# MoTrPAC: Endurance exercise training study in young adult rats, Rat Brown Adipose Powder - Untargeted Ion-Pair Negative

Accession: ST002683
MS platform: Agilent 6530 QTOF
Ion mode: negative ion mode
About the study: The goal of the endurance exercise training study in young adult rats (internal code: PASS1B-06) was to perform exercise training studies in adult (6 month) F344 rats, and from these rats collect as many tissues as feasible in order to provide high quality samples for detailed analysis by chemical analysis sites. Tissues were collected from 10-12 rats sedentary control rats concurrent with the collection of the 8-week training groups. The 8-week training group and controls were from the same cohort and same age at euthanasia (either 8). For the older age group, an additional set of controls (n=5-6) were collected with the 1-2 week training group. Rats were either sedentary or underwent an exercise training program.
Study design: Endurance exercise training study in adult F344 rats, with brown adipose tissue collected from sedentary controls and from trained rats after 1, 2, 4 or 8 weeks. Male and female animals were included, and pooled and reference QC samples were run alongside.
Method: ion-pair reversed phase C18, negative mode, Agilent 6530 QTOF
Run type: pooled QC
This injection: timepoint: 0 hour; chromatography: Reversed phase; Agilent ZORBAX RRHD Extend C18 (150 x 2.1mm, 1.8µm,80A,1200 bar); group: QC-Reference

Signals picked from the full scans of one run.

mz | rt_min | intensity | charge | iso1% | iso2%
442.263 | 2.23 | 2.5e3 | - | - | -
392.151 | 2.23 | 2.5e3 | - | - | -
694.202 | 2.23 | 2.3e3 | - | - | -
430.224 | 2.23 | 2.3e3 | - | - | -
453.087 | 2.23 | 2.2e3 | - | - | -
513.115 | 2.23 | 2.2e3 | - | - | -
639.298 | 2.23 | 2.1e3 | - | - | -
531.087 | 2.23 | 2.0e3 | - | - | -
519.129 | 2.23 | 2.0e3 | - | - | -
418.160 | 2.23 | 1.9e3 | - | - | -
524.263 | 2.23 | 1.9e3 | - | - | -
683.262 | 2.23 | 1.8e3 | - | - | -
633.279 | 2.23 | 1.8e3 | - | - | -
310.122 | 2.24 | 2.4e3 | - | - | -
310.148 | 2.24 | 2.3e3 | - | - | -
398.062 | 2.24 | 2.2e3 | - | - | -
250.951 | 2.24 | 2.2e3 | - | - | -
492.135 | 2.24 | 2.1e3 | - | - | -
325.041 | 2.26 | 4.8e3 | - | - | -
476.076 | 2.26 | 2.3e3 | - | - | -
436.081 | 2.26 | 2.3e3 | - | - | -
380.091 | 2.26 | 2.2e3 | - | - | -
360.036 | 2.26 | 2.0e3 | - | - | -
290.944 | 2.26 | 1.8e3 | - | - | -
236.003 | 2.28 | 3.0e3 | - | - | -
480.067 | 2.28 | 2.2e3 | - | - | -
386.107 | 2.28 | 1.7e3 | - | - | -
326.988 | 2.29 | 3.6e3 | - | - | -
430.972 | 2.29 | 2.7e3 | - | - | -
309.016 | 2.29 | 2.7e3 | - | - | -
391.018 | 2.29 | 2.1e3 | - | - | -
462.092 | 2.29 | 1.9e3 | - | - | -
545.021 | 2.31 | 2.8e3 | - | - | -
582.011 | 2.31 | 2.1e3 | - | - | -
534.085 | 2.33 | 6.6e3 | - | - | -
458.102 | 2.33 | 5.7e3 | - | - | -
628.043 | 2.33 | 4.4e3 | - | - | -
616.090 | 2.33 | 3.4e3 | - | - | -
539.009 | 2.33 | 3.1e3 | - | - | -
152.030 | 2.33 | 3.0e3 | - | - | -
554.057 | 2.33 | 2.7e3 | - | - | -
630.043 | 2.33 | 2.4e3 | - | - | -
664.010 | 2.33 | 2.0e3 | - | - | -
424.137 | 2.33 | 1.8e3 | - | - | -
494.072 | 2.33 | 1.8e3 | - | - | -
605.161 | 2.34 | 5.5e3 | - | - | -
546.040 | 2.34 | 5.2e3 | - | - | -
699.116 | 2.34 | 3.5e3 | - | - | -
528.069 | 2.34 | 3.4e3 | - | - | -
312.069 | 2.34 | 2.2e3 | - | - | -
427.996 | 2.34 | 1.9e3 | - | - | -
566.009 | 2.34 | 1.8e3 | - | - | -
623.133 | 2.36 | 5.9e3 | 1 | 34 | 51
390.050 | 2.36 | 4.2e3 | - | - | -
464.037 | 2.36 | 4.2e3 | - | - | -
505.086 | 2.36 | 2.9e3 | - | - | -
394.073 | 2.36 | 2.7e3 | - | - | -
681.144 | 2.36 | 2.6e3 | - | - | -
535.200 | 2.36 | 2.6e3 | - | - | -
548.040 | 2.36 | 2.4e3 | - | - | -
781.119 | 2.36 | 2.3e3 | - | - | -
471.058 | 2.36 | 1.8e3 | - | - | -
417.065 | 2.38 | 6.2e3 | 1 | 31 | -
110.025 | 2.38 | 5.2e3 | - | - | -
694.207 | 2.38 | 5.2e3 | - | - | -
465.145 | 2.38 | 4.8e3 | - | - | -
576.160 | 2.38 | 4.6e3 | - | - | -
215.065 | 2.38 | 4.6e3 | - | - | -
618.223 | 2.38 | 4.4e3 | - | - | -
535.110 | 2.38 | 4.3e3 | - | - | -
567.191 | 2.38 | 4.2e3 | - | - | -
677.342 | 2.38 | 3.5e3 | - | - | -
517.040 | 2.38 | 3.3e3 | - | - | -
611.179 | 2.38 | 3.3e3 | - | - | -
517.139 | 2.38 | 3.2e3 | - | - | -
547.149 | 2.38 | 3.2e3 | - | - | -
677.248 | 2.38 | 2.2e3 | - | - | -
696.205 | 2.38 | 2.1e3 | - | - | -
620.219 | 2.38 | 2.1e3 | - | - | -
670.117 | 2.38 | 1.9e3 | - | - | -
310.151 | 2.38 | 1.9e3 | - | - | -
542.239 | 2.38 | 1.7e3 | - | - | -
136.108 | 2.39 | 7.3e3 | - | - | -
541.129 | 2.39 | 7.1e3 | 1 | 28 | 53
595.339 | 2.39 | 7.0e3 | - | - | -
600.250 | 2.39 | 6.9e3 | - | - | -
671.323 | 2.39 | 6.5e3 | 1 | 23 | -
524.265 | 2.39 | 6.1e3 | - | - | -
402.159 | 2.39 | 6.0e3 | - | - | -
665.304 | 2.39 | 5.9e3 | 1 | 34 | -
454.216 | 2.39 | 5.5e3 | - | - | -
683.275 | 2.39 | 5.4e3 | - | - | -
607.292 | 2.39 | 5.1e3 | - | - | -
588.113 | 2.39 | 4.7e3 | - | - | -
742.396 | 2.39 | 4.6e3 | - | - | -
453.193 | 2.39 | 4.1e3 | - | - | -
702.293 | 2.39 | 4.1e3 | - | - | -
625.201 | 2.39 | 4.0e3 | - | - | -
765.279 | 2.39 | 3.9e3 | - | - | -
736.377 | 2.39 | 3.7e3 | - | - | -
606.180 | 2.39 | 3.5e3 | - | - | -
558.164 | 2.39 | 3.3e3 | - | - | -
748.415 | 2.39 | 3.2e3 | - | - | -
776.209 | 2.39 | 3.1e3 | - | - | -
345.991 | 2.39 | 3.1e3 | - | - | -
705.135 | 2.39 | 3.1e3 | - | - | -
688.186 | 2.39 | 3.1e3 | - | - | -
753.326 | 2.39 | 3.1e3 | - | - | -
700.227 | 2.39 | 3.0e3 | - | - | -
543.201 | 2.39 | 2.9e3 | - | - | -
836.351 | 2.39 | 2.8e3 | - | - | -
754.348 | 2.39 | 2.8e3 | - | - | -
295.204 | 2.39 | 2.8e3 | - | - | -
701.101 | 2.39 | 2.8e3 | - | - | -
303.045 | 2.39 | 2.7e3 | - | - | -
685.274 | 2.39 | 2.7e3 | - | - | -
606.272 | 2.39 | 2.6e3 | - | - | -
720.265 | 2.39 | 2.5e3 | - | - | -
538.215 | 2.39 | 2.5e3 | - | - | -
771.298 | 2.39 | 2.5e3 | - | - | -
432.073 | 2.39 | 2.5e3 | - | - | -
609.289 | 2.39 | 2.5e3 | - | - | -
723.217 | 2.39 | 2.5e3 | - | - | -
759.259 | 2.39 | 2.4e3 | - | - | -
375.120 | 2.39 | 2.3e3 | - | - | -
613.311 | 2.39 | 2.2e3 | - | - | -
676.133 | 2.39 | 2.2e3 | - | - | -
741.288 | 2.39 | 2.1e3 | - | - | -
645.169 | 2.39 | 2.1e3 | - | - | -
752.220 | 2.39 | 2.0e3 | - | - | -
841.261 | 2.39 | 2.0e3 | - | - | -
842.373 | 2.39 | 2.0e3 | - | - | -
747.210 | 2.39 | 2.0e3 | - | - | -
601.358 | 2.39 | 1.8e3 | - | - | -
574.096 | 2.39 | 1.8e3 | - | - | -
658.162 | 2.39 | 1.8e3 | - | - | -
852.193 | 2.39 | 1.7e3 | - | - | -
423.083 | 2.41 | 7.3e3 | - | - | -
612.203 | 2.41 | 6.6e3 | 1 | 30 | 45
561.170 | 2.41 | 6.2e3 | 1 | 40 | 53
536.218 | 2.41 | 6.0e3 | - | - | -
100.933 | 2.41 | 5.9e3 | - | - | -
371.187 | 2.41 | 5.8e3 | - | - | -
601.269 | 2.41 | 5.5e3 | - | - | -
270.005 | 2.41 | 4.7e3 | - | - | -
383.143 | 2.41 | 4.6e3 | 1 | 37 | 61
218.111 | 2.41 | 4.6e3 | - | - | -
246.028 | 2.41 | 4.4e3 | - | - | -
570.143 | 2.41 | 4.4e3 | - | - | -
689.294 | 2.41 | 4.0e3 | - | - | -
594.131 | 2.41 | 3.8e3 | - | - | -
714.247 | 2.41 | 3.7e3 | - | - | -
435.037 | 2.41 | 3.5e3 | - | - | -
555.235 | 2.41 | 3.5e3 | - | - | -
308.046 | 2.41 | 3.2e3 | - | - | -
682.254 | 2.41 | 3.0e3 | - | - | -
696.277 | 2.41 | 3.0e3 | - | - | -
523.057 | 2.41 | 3.0e3 | - | - | -
824.400 | 2.41 | 2.8e3 | - | - | -
448.281 | 2.41 | 2.7e3 | - | - | -
303.942 | 2.41 | 2.7e3 | - | - | -
379.173 | 2.41 | 2.7e3 | - | - | -
288.180 | 2.41 | 2.6e3 | - | - | -
588.211 | 2.41 | 2.6e3 | - | - | -
441.055 | 2.41 | 2.5e3 | - | - | -
467.143 | 2.41 | 2.4e3 | - | - | -
432.031 | 2.41 | 2.3e3 | - | - | -
729.239 | 2.41 | 2.3e3 | - | - | -
603.270 | 2.41 | 2.3e3 | - | - | -
429.102 | 2.41 | 2.3e3 | - | - | -
670.215 | 2.41 | 2.2e3 | - | - | -
415.027 | 2.41 | 2.2e3 | - | - | -
649.192 | 2.41 | 2.1e3 | - | - | -
818.382 | 2.41 | 2.1e3 | - | - | -
615.210 | 2.41 | 2.1e3 | - | - | -
538.121 | 2.41 | 2.1e3 | - | - | -
659.286 | 2.41 | 2.0e3 | - | - | -
133.923 | 2.41 | 2.0e3 | - | - | -
533.007 | 2.41 | 2.0e3 | - | - | -
796.247 | 2.41 | 2.0e3 | - | - | -
534.210 | 2.41 | 2.0e3 | - | - | -
707.129 | 2.41 | 1.9e3 | - | - | -
537.109 | 2.41 | 1.9e3 | - | - | -
462.132 | 2.41 | 1.8e3 | - | - | -
635.090 | 2.41 | 1.7e3 | - | - | -
549.216 | 2.43 | 6.7e3 | 1 | 34 | -
529.176 | 2.43 | 6.4e3 | - | - | -
676.234 | 2.43 | 4.1e3 | - | - | -
747.306 | 2.43 | 3.8e3 | - | - | -
487.090 | 2.43 | 3.4e3 | - | - | -
499.069 | 2.43 | 2.8e3 | - | - | -
599.143 | 2.43 | 2.8e3 | - | - | -
770.190 | 2.43 | 2.6e3 | - | - | -
741.197 | 2.43 | 2.6e3 | - | - | -
456.124 | 2.43 | 2.3e3 | - | - | -
590.111 | 2.43 | 2.2e3 | - | - | -
304.050 | 2.43 | 2.0e3 | - | - | -
521.052 | 2.43 | 2.0e3 | - | - | -
514.076 | 2.43 | 1.9e3 | - | - | -
923.269 | 2.43 | 1.9e3 | - | - | -
352.010 | 2.43 | 1.9e3 | - | - | -
470.056 | 2.44 | 6.9e3 | - | - | -
115.921 | 2.44 | 6.3e3 | - | - | -
124.008 | 2.44 | 5.1e3 | - | - | -
617.113 | 2.44 | 4.5e3 | - | - | -
446.066 | 2.44 | 4.3e3 | - | - | -
200.056 | 2.44 | 4.2e3 | - | - | -
512.080 | 2.44 | 4.2e3 | - | - | -
643.173 | 2.44 | 3.4e3 | - | - | -
631.220 | 2.44 | 3.4e3 | - | - | -
490.097 | 2.44 | 2.8e3 | - | - | -
629.153 | 2.44 | 2.6e3 | - | - | -
572.100 | 2.44 | 2.6e3 | - | - | -
506.024 | 2.44 | 2.6e3 | - | - | -
588.063 | 2.44 | 2.3e3 | - | - | -
758.237 | 2.44 | 2.1e3 | - | - | -
385.945 | 2.44 | 2.0e3 | - | - | -
665.152 | 2.44 | 1.9e3 | - | - | -
619.109 | 2.44 | 1.9e3 | - | - | -
653.082 | 2.44 | 1.8e3 | - | - | -
527.069 | 2.44 | 1.8e3 | - | - | -
430.077 | 2.46 | 5.8e3 | - | - | -
472.125 | 2.46 | 5.0e3 | - | - | -
131.945 | 2.46 | 3.7e3 | - | - | -
279.039 | 2.46 | 2.5e3 | - | - | -
687.163 | 2.46 | 2.2e3 | - | - | -
787.136 | 2.46 | 2.1e3 | - | - | -
577.097 | 2.46 | 1.8e3 | - | - | -
728.028 | 2.46 | 1.7e3 | - | - | -
554.127 | 2.47 | 5.9e3 | - | - | -
552.059 | 2.47 | 5.0e3 | - | - | -
472.053 | 2.47 | 3.6e3 | - | - | -
360.006 | 2.47 | 3.5e3 | - | - | -
560.146 | 2.47 | 3.1e3 | - | - | -
367.973 | 2.47 | 2.6e3 | - | - | -
630.037 | 2.47 | 2.4e3 | - | - | -
467.950 | 2.47 | 2.4e3 | - | - | -
548.032 | 2.47 | 2.3e3 | - | - | -
540.099 | 2.47 | 2.3e3 | - | - | -
692.066 | 2.47 | 2.2e3 | - | - | -
412.066 | 2.47 | 2.2e3 | - | - | -
582.008 | 2.47 | 2.2e3 | - | - | -
698.092 | 2.47 | 2.1e3 | - | - | -
368.076 | 2.47 | 1.8e3 | - | - | -
199.851 | 2.47 | 1.8e3 | - | - | -
111.020 | 2.49 | 6.0e3 | - | - | -
118.928 | 2.49 | 5.4e3 | - | - | -
303.083 | 2.49 | 2.9e3 | - | - | -
616.086 | 2.49 | 2.8e3 | - | - | -
588.026 | 2.49 | 2.7e3 | - | - | -
451.982 | 2.49 | 2.5e3 | - | - | -
612.046 | 2.49 | 2.4e3 | - | - | -
634.054 | 2.49 | 2.4e3 | - | - | -
449.978 | 2.49 | 2.3e3 | - | - | -
543.045 | 2.49 | 2.1e3 | - | - | -
658.107 | 2.49 | 2.1e3 | - | - | -
494.105 | 2.49 | 2.1e3 | - | - | -
712.038 | 2.49 | 2.0e3 | - | - | -
547.044 | 2.49 | 1.9e3 | - | - | -
664.011 | 2.49 | 1.8e3 | - | - | -
416.017 | 2.51 | 6.3e3 | - | - | -
382.980 | 2.51 | 4.9e3 | - | - | -
347.047 | 2.51 | 3.8e3 | - | - | -
576.106 | 2.51 | 3.3e3 | - | - | -
509.113 | 2.51 | 3.0e3 | - | - | -
458.929 | 2.51 | 2.9e3 | - | - | -
634.062 | 2.51 | 2.4e3 | - | - | -
131.916 | 2.51 | 2.4e3 | - | - | -
506.030 | 2.51 | 2.3e3 | - | - | -
143.991 | 2.51 | 2.3e3 | - | - | -
525.004 | 2.51 | 2.3e3 | - | - | -
494.071 | 2.51 | 2.0e3 | - | - | -
505.035 | 2.52 | 6.9e3 | - | - | -
407.067 | 2.52 | 5.7e3 | - | - | -
523.008 | 2.52 | 4.9e3 | - | - | -
483.054 | 2.52 | 4.4e3 | - | - | -
516.988 | 2.52 | 3.9e3 | - | - | -
429.050 | 2.52 | 2.8e3 | - | - | -
587.034 | 2.52 | 2.5e3 | - | - | -
223.020 | 2.52 | 2.1e3 | - | - | -
488.051 | 2.52 | 1.9e3 | - | - | -
670.034 | 2.52 | 1.9e3 | - | - | -
540.970 | 2.54 | 3.2e3 | - | - | -
464.987 | 2.54 | 2.6e3 | - | - | -
652.924 | 2.54 | 2.6e3 | - | - | -
455.995 | 2.54 | 2.2e3 | - | - | -
531.980 | 2.54 | 2.0e3 | - | - | -
546.987 | 2.54 | 2.0e3 | - | - | -
545.014 | 2.56 | 4.8e3 | - | - | -
620.997 | 2.56 | 4.7e3 | - | - | -
305.023 | 2.56 | 3.6e3 | - | - | -
714.957 | 2.56 | 3.2e3 | - | - | -
627.015 | 2.56 | 2.5e3 | - | - | -
456.928 | 2.56 | 2.1e3 | - | - | -
656.952 | 2.57 | 4.7e3 | - | - | -
394.961 | 2.57 | 3.3e3 | - | - | -
249.978 | 2.57 | 3.1e3 | - | - | -
734.924 | 2.57 | 2.8e3 | 1 | 46 | -
416.937 | 2.57 | 2.2e3 | - | - | -
611.927 | 2.57 | 2.2e3 | - | - | -
512.938 | 2.57 | 2.2e3 | - | - | -
232.975 | 2.57 | 2.1e3 | - | - | -
613.981 | 2.57 | 2.1e3 | - | - | -
814.937 | 2.57 | 2.1e3 | - | - | -
614.983 | 2.57 | 2.1e3 | - | - | -
698.942 | 2.57 | 2.0e3 | - | - | -
550.950 | 2.57 | 2.0e3 | - | - | -
469.030 | 2.57 | 1.9e3 | - | - | -
708.882 | 2.57 | 1.8e3 | - | - | -
740.943 | 2.57 | 1.7e3 | - | - | -
638.972 | 2.59 | 7.3e3 | 1 | 22 | 48
392.965 | 2.59 | 7.0e3 | - | - | -
574.949 | 2.59 | 4.7e3 | 1 | 36 | 84
434.950 | 2.59 | 4.4e3 | - | - | -
510.934 | 2.59 | 4.4e3 | - | - | -
580.986 | 2.59 | 4.3e3 | 1 | 32 | -
562.986 | 2.59 | 4.3e3 | - | - | -
232.869 | 2.59 | 4.3e3 | - | - | -
387.027 | 2.59 | 3.8e3 | - | - | -
318.975 | 2.59 | 3.4e3 | - | - | -
390.859 | 2.59 | 2.7e3 | - | - | -
738.950 | 2.59 | 2.4e3 | - | - | -
494.936 | 2.59 | 2.4e3 | - | - | -
234.865 | 2.59 | 2.3e3 | - | - | -
536.916 | 2.59 | 2.2e3 | - | - | -
774.921 | 2.59 | 2.1e3 | 1 | 54 | -
531.917 | 2.59 | 1.8e3 | - | - | -
675.954 | 2.59 | 1.8e3 | - | - | -
564.983 | 2.59 | 1.8e3 | - | - | -
498.983 | 2.61 | 5.3e3 | 1 | 21 | -
482.981 | 2.61 | 4.5e3 | - | - | -
296.900 | 2.61 | 3.9e3 | - | - | -
720.974 | 2.61 | 3.6e3 | - | - | -
511.951 | 2.61 | 3.2e3 | - | - | -
435.964 | 2.61 | 2.8e3 | - | - | -
658.941 | 2.61 | 2.8e3 | 1 | 59 | -
267.935 | 2.61 | 2.8e3 | - | - | -
529.922 | 2.61 | 2.8e3 | - | - | -
396.876 | 2.61 | 2.7e3 | - | - | -
314.872 | 2.61 | 2.7e3 | - | - | -
732.930 | 2.61 | 2.5e3 | - | - | -
650.919 | 2.61 | 2.5e3 | - | - | -
703.002 | 2.61 | 2.4e3 | - | - | -
680.961 | 2.61 | 2.4e3 | - | - | -
756.943 | 2.61 | 2.3e3 | - | - | -
674.942 | 2.61 | 2.3e3 | - | - | -
610.906 | 2.61 | 2.3e3 | - | - | -
816.929 | 2.61 | 2.2e3 | - | - | -
636.879 | 2.61 | 2.1e3 | - | - | -
517.966 | 2.61 | 2.1e3 | - | - | -
716.953 | 2.61 | 2.0e3 | - | - | -
692.912 | 2.61 | 2.0e3 | - | - | -
554.969 | 2.61 | 2.0e3 | - | - | -
528.905 | 2.61 | 2.0e3 | - | - | -
593.950 | 2.61 | 1.9e3 | - | - | -
710.882 | 2.61 | 1.8e3 | - | - | -
474.861 | 2.61 | 1.8e3 | - | - | -
214.859 | 2.61 | 1.8e3 | - | - | -
598.958 | 2.62 | 4.5e3 | 1 | 35 | 52
291.989 | 2.62 | 4.2e3 | - | - | -
505.001 | 2.62 | 4.0e3 | - | - | -
632.956 | 2.62 | 3.2e3 | 1 | 44 | 49
450.919 | 2.62 | 2.9e3 | - | - | -
614.921 | 2.62 | 2.8e3 | - | - | -
587.001 | 2.62 | 2.6e3 | - | - | -
518.952 | 2.62 | 2.6e3 | - | - | -
554.873 | 2.62 | 2.4e3 | 1 | 48 | 83
436.947 | 2.62 | 2.4e3 | - | - | -
632.890 | 2.62 | 2.3e3 | - | - | -
634.882 | 2.62 | 2.3e3 | - | - | -
481.988 | 2.62 | 2.1e3 | - | - | -
618.917 | 2.62 | 1.8e3 | - | - | -
400.978 | 2.64 | 4.1e3 | - | - | -
378.904 | 2.64 | 3.5e3 | - | - | -
616.923 | 2.64 | 3.2e3 | - | - | -
429.950 | 2.64 | 3.1e3 | - | - | -
592.938 | 2.64 | 3.1e3 | - | - | -
390.863 | 2.64 | 3.0e3 | - | - | -
478.881 | 2.64 | 2.6e3 | - | - | -
650.931 | 2.64 | 2.4e3 | - | - | -
512.934 | 2.64 | 2.3e3 | - | - | -
460.914 | 2.64 | 2.1e3 | - | - | -
578.933 | 2.64 | 2.1e3 | - | - | -
694.907 | 2.64 | 1.9e3 | - | - | -
560.889 | 2.64 | 1.9e3 | - | - | -
422.997 | 2.66 | 5.1e3 | - | - | -
558.966 | 2.66 | 4.7e3 | - | - | -
534.922 | 2.66 | 3.2e3 | 1 | 31 | -
218.006 | 2.66 | 2.9e3 | - | - | -
472.863 | 2.66 | 2.9e3 | - | - | -
412.933 | 2.66 | 2.8e3 | - | - | -
334.975 | 2.66 | 2.6e3 | - | - | -
552.884 | 2.66 | 2.5e3 | 1 | 31 | -
447.920 | 2.66 | 2.5e3 | - | - | -
452.919 | 2.66 | 2.3e3 | - | - | -
352.947 | 2.66 | 2.2e3 | - | - | -
370.921 | 2.66 | 2.2e3 | - | - | -
557.973 | 2.66 | 2.1e3 | - | - | -
382.012 | 2.66 | 1.9e3 | - | - | -
604.978 | 2.66 | 1.8e3 | - | - | -
